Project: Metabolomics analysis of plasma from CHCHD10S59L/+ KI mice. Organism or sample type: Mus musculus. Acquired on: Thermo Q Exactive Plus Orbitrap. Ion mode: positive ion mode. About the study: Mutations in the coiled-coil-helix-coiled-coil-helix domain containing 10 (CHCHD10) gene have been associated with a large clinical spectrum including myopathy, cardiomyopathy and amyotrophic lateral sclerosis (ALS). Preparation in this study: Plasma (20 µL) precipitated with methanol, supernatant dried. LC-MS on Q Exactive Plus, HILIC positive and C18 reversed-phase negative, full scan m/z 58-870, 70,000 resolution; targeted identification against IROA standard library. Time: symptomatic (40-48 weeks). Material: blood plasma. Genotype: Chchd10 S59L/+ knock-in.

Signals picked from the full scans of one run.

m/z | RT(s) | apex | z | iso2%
192.139 | 592 | 3.0e5 | - | -
508.827 | 592 | 1.0e6 | - | -
522.798 | 592 | 7.3e5 | 2 | -
496.061 | 592 | 7.3e5 | - | -
60.045 | 592 | 4.8e5 | - | -
595.258 | 593 | 9.1e5 | 1 | -
536.297 | 593 | 6.7e5 | - | -
58.065 | 593 | 4.0e5 | - | -
496.631 | 593 | 1.6e6 | 1 | -
125.000 | 593 | 1.3e6 | - | -
215.085 | 593 | 3.3e5 | - | -
803.981 | 593 | 3.2e5 | - | -
519.310 | 593 | 4.5e5 | - | -
497.046 | 593 | 3.7e5 | - | -
599.442 | 593 | 9.2e5 | - | -
98.985 | 594 | 1.1e6 | - | -
509.327 | 594 | 3.8e5 | - | -
496.043 | 594 | 1.2e6 | - | -
518.812 | 594 | 9.6e5 | - | -
289.178 | 594 | 8.4e5 | 2 | -
765.984 | 594 | 5.7e5 | 2 | -
496.647 | 594 | 3.6e5 | - | -
185.077 | 594 | 3.4e5 | - | -
495.469 | 594 | 3.0e5 | - | -
676.433 | 594 | 3.5e5 | - | -
632.291 | 594 | 3.2e5 | - | -
112.076 | 595 | 5.6e5 | - | -
200.092 | 595 | 5.3e5 | - | -
538.352 | 595 | 3.6e5 | - | -
160.097 | 595 | 1.4e6 | - | -
506.317 | 595 | 5.4e5 | 2 | -
568.326 | 595 | 4.3e5 | - | -
532.282 | 596 | 3.7e5 | - | -
86.061 | 596 | 6.7e5 | - | -
287.111 | 596 | 5.7e5 | - | -
242.000 | 596 | 3.2e5 | - | -
279.171 | 596 | 5.9e5 | - | -
516.308 | 597 | 6.2e5 | - | -
72.082 | 597 | 9.6e5 | - | -
159.113 | 598 | 6.0e5 | 1 | -
562.301 | 598 | 3.5e5 | 1 | 10
262.166 | 599 | 1.9e6 | 1 | -
128.020 | 599 | 1.3e6 | - | -
61.041 | 599 | 5.4e5 | - | -
584.336 | 599 | 8.8e5 | 1 | 10
316.224 | 600 | 6.4e5 | 1 | -
128.020 | 602 | 1.3e6 | - | -
551.171 | 602 | 3.1e5 | - | -
61.041 | 602 | 5.7e5 | - | -
70.066 | 602 | 4.2e5 | - | -
106.087 | 603 | 1.4e6 | - | -
88.076 | 603 | 1.8e6 | 1 | -
74.097 | 603 | 1.0e6 | - | -
58.066 | 603 | 4.7e5 | - | -
540.367 | 604 | 1.7e6 | 1 | 5
149.101 | 604 | 7.1e5 | - | -
120.102 | 604 | 3.4e5 | - | -
708.447 | 604 | 4.2e5 | 1 | -
162.056 | 604 | 4.1e5 | - | -
416.112 | 604 | 3.9e5 | - | -
122.097 | 604 | 1.8e6 | - | -
112.076 | 605 | 6.3e5 | - | -
119.090 | 605 | 8.3e5 | - | -
83.061 | 605 | 1.3e6 | - | -
132.077 | 605 | 8.4e5 | - | -
60.081 | 605 | 4.4e5 | - | -
240.090 | 605 | 4.2e5 | - | -
184.095 | 605 | 3.1e5 | - | -
59.074 | 606 | 8.2e5 | - | -
130.159 | 606 | 3.2e5 | - | -
480.347 | 606 | 3.1e5 | - | -
103.040 | 606 | 1.4e6 | - | -
204.124 | 606 | 7.9e5 | - | -
160.134 | 606 | 4.1e5 | - | -
128.071 | 606 | 1.6e6 | 1 | -
127.051 | 606 | 4.1e5 | - | -
124.087 | 606 | 3.7e5 | - | -
323.219 | 606 | 3.6e5 | - | -
558.320 | 606 | 3.6e5 | - | -
175.108 | 607 | 6.8e5 | - | -
578.347 | 607 | 4.8e5 | - | -
60.082 | 607 | 4.7e5 | - | -
561.340 | 607 | 4.5e5 | - | -
522.357 | 607 | 4.8e5 | - | -
582.321 | 607 | 4.0e5 | - | -
85.029 | 607 | 3.6e5 | - | -
60.045 | 607 | 5.4e5 | - | -
560.336 | 608 | 1.2e6 | - | -
524.373 | 608 | 5.3e5 | - | -
282.280 | 608 | 3.3e5 | - | -
61.041 | 608 | 7.0e5 | - | -
86.061 | 608 | 6.8e5 | - | -
319.224 | 608 | 5.2e5 | - | -
118.052 | 609 | 1.3e6 | - | -
117.985 | 609 | 3.1e5 | - | -
538.352 | 610 | 2.2e6 | 1 | -
348.071 | 610 | 1.7e6 | - | -
128.020 | 610 | 1.3e6 | - | -
176.140 | 610 | 3.6e5 | - | -
255.134 | 610 | 1.1e6 | - | -
297.179 | 610 | 8.8e5 | - | -
273.122 | 610 | 6.9e5 | - | -
204.124 | 610 | 6.6e5 | - | -
562.352 | 610 | 5.0e5 | - | -
159.115 | 610 | 3.3e5 | - | -
160.134 | 610 | 3.2e5 | - | -
59.074 | 611 | 9.7e5 | - | -
196.097 | 611 | 4.5e5 | - | -
139.052 | 611 | 5.1e5 | - | -
189.124 | 611 | 4.0e5 | - | -
114.056 | 611 | 3.9e5 | - | -
110.009 | 612 | 1.4e6 | - | -
184.073 | 612 | 3.3e5 | - | -
106.087 | 613 | 1.4e6 | - | -
100.076 | 613 | 4.4e5 | - | -
262.129 | 613 | 3.6e5 | - | -
59.074 | 613 | 4.2e5 | - | -
510.320 | 613 | 3.8e5 | - | -
104.108 | 614 | 1.6e6 | - | -
132.077 | 614 | 5.5e5 | - | -
204.124 | 614 | 3.6e5 | - | -
83.061 | 614 | 1.5e6 | 1 | -
279.171 | 614 | 4.2e5 | - | -
174.113 | 615 | 4.4e5 | - | -
664.385 | 615 | 3.5e5 | 1 | -
524.373 | 615 | 3.9e5 | - | -
61.041 | 616 | 5.7e5 | - | -
83.061 | 616 | 1.3e6 | - | -
74.097 | 616 | 1.0e6 | - | -
480.346 | 616 | 3.4e5 | 1 | -
152.071 | 616 | 8.1e5 | 1 | -
558.321 | 616 | 3.3e5 | - | -
132.077 | 617 | 6.3e5 | - | -
512.336 | 617 | 2.1e6 | 1 | 5
248.150 | 617 | 1.6e6 | - | -
176.129 | 617 | 6.4e5 | 1 | -
576.332 | 617 | 3.8e5 | 1 | -
59.061 | 618 | 3.1e5 | - | -
132.077 | 618 | 6.6e5 | - | -
70.066 | 619 | 4.3e5 | - | -
144.057 | 619 | 3.2e5 | - | -
72.082 | 620 | 8.9e5 | - | -
192.062 | 620 | 6.7e5 | 1 | -
131.090 | 620 | 5.4e5 | - | -
189.124 | 620 | 1.2e6 | 1 | -
58.066 | 620 | 3.3e5 | - | -
141.066 | 620 | 7.1e5 | - | -
61.041 | 620 | 6.2e5 | - | -
496.341 | 621 | 1.5e6 | 1 | -
60.045 | 621 | 4.7e5 | - | -
166.084 | 622 | 1.4e6 | 1 | -
106.087 | 622 | 1.3e6 | - | -
119.090 | 622 | 1.3e6 | - | -
146.109 | 622 | 8.1e5 | 1 | 13
58.066 | 622 | 6.2e5 | - | -
287.197 | 622 | 6.1e5 | - | -
204.124 | 622 | 5.7e5 | - | -
132.077 | 622 | 5.7e5 | - | -
524.373 | 622 | 3.4e5 | - | -
84.081 | 622 | 6.8e5 | - | -
182.058 | 622 | 5.3e5 | - | -
551.171 | 622 | 4.8e5 | 1 | -
70.066 | 622 | 3.9e5 | - | -
518.326 | 623 | 1.8e6 | 1 | -
145.100 | 623 | 1.6e6 | - | -
128.020 | 623 | 1.2e6 | - | -
74.097 | 623 | 9.6e5 | - | -
129.066 | 623 | 9.5e5 | - | -
74.061 | 623 | 5.2e5 | - | -
267.135 | 623 | 3.9e5 | - | -
88.076 | 623 | 1.9e6 | - | -
259.666 | 623 | 1.5e6 | 2 | -
224.627 | 623 | 4.4e5 | - | -
497.345 | 623 | 3.3e5 | - | -
86.061 | 624 | 6.5e5 | - | -
114.092 | 624 | 5.9e5 | - | -
84.081 | 624 | 5.7e5 | - | -
124.087 | 624 | 3.0e5 | - | -
454.331 | 624 | 3.8e5 | 1 | -
106.087 | 625 | 1.4e6 | - | -
198.088 | 625 | 7.7e5 | - | -
553.323 | 626 | 4.8e5 | - | -
618.291 | 626 | 3.2e5 | 1 | -
184.074 | 627 | 3.0e5 | - | -
496.341 | 627 | 1.2e6 | 1 | -
132.077 | 627 | 7.7e5 | - | -
204.124 | 627 | 6.0e5 | - | -
223.989 | 627 | 4.6e5 | - | -
286.646 | 627 | 3.9e5 | 2 | -
160.134 | 627 | 3.8e5 | - | -
130.050 | 627 | 3.2e5 | - | -
147.077 | 627 | 3.2e5 | - | -
572.298 | 627 | 8.8e5 | 1 | 5
508.305 | 627 | 7.1e5 | 1 | -
538.353 | 628 | 2.2e6 | - | -
510.321 | 628 | 2.2e6 | 1 | 4
539.356 | 628 | 6.7e5 | - | -
152.071 | 630 | 3.6e5 | 1 | -
112.076 | 630 | 1.1e6 | - | -
132.077 | 630 | 6.6e5 | - | -
